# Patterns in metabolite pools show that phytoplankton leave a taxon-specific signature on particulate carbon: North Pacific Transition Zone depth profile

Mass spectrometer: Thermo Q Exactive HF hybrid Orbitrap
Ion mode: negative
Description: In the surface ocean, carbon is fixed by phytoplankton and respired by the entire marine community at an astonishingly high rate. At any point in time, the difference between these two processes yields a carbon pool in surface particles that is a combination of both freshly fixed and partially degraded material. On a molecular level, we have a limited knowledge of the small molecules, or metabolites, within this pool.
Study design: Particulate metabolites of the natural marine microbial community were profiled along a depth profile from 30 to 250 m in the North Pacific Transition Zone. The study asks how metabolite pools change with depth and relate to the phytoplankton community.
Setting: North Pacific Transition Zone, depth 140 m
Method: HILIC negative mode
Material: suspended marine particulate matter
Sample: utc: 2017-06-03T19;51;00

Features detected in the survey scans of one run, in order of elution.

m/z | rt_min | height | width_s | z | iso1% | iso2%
241.997 | 5.86 | 1.1e5 | 15 | - | - | -
160.911 | 5.88 | 1.2e5 | 9 | - | - | -
61.027 | 5.89 | 2.9e5 | 12 | - | - | -
377.143 | 5.89 | 2.5e5 | 35 | - | - | -
127.896 | 5.89 | 1.1e5 | 39 | - | - | -
213.073 | 5.92 | 1.1e5 | 25 | - | - | -
134.035 | 5.92 | 9.6e4 | 6 | - | - | -
90.970 | 5.94 | 1.3e5 | 12 | - | - | -
60.957 | 5.96 | 3.8e5 | 24 | - | - | -
82.040 | 5.96 | 2.1e5 | 6 | - | - | -
81.045 | 5.96 | 1.2e5 | 8 | - | - | -
110.035 | 5.96 | 1.2e5 | 7 | - | - | -
173.045 | 5.96 | 9.3e4 | 7 | - | - | -
61.009 | 5.97 | 2.4e5 | 24 | - | - | -
91.029 | 5.97 | 2.1e5 | 8 | - | - | -
132.056 | 5.97 | 1.9e5 | 15 | - | - | -
61.009 | 5.97 | 1.4e5 | 12 | - | - | -
72.992 | 5.99 | 1.7e5 | 51 | - | - | -
216.830 | 5.99 | 1.3e5 | 25 | - | - | -
76.990 | 5.99 | 1.0e5 | 9 | - | - | -
80.011 | 6.00 | 1.0e5 | 7 | - | - | -
239.140 | 6.02 | 2.5e5 | 37 | - | - | -
60.979 | 6.02 | 2.3e5 | 24 | - | - | -
129.055 | 6.02 | 1.1e5 | 6 | - | - | -
61.998 | 6.03 | 2.0e5 | 8 | - | - | -
160.911 | 6.03 | 1.0e5 | 8 | - | - | -
112.998 | 6.05 | 1.1e5 | 25 | - | - | -
226.054 | 6.05 | 1.0e5 | 8 | - | - | -
250.037 | 6.06 | 1.0e5 | 9 | - | - | -
164.035 | 6.08 | 1.1e5 | 11 | - | - | -
61.027 | 6.11 | 3.4e5 | 24 | - | - | -
96.976 | 6.11 | 1.2e5 | 7 | - | - | -
199.170 | 6.12 | 1.3e5 | 35 | - | - | -
102.055 | 6.12 | 1.1e5 | 18 | - | - | -
60.974 | 6.14 | 1.6e5 | 22 | - | - | -
227.202 | 6.14 | 1.6e5 | 12 | - | - | -
88.003 | 6.14 | 1.3e5 | 19 | - | - | -
82.029 | 6.18 | 3.4e5 | 10 | - | - | -
91.029 | 6.18 | 2.4e5 | 12 | - | - | -
92.024 | 6.18 | 2.0e5 | 7 | - | - | -
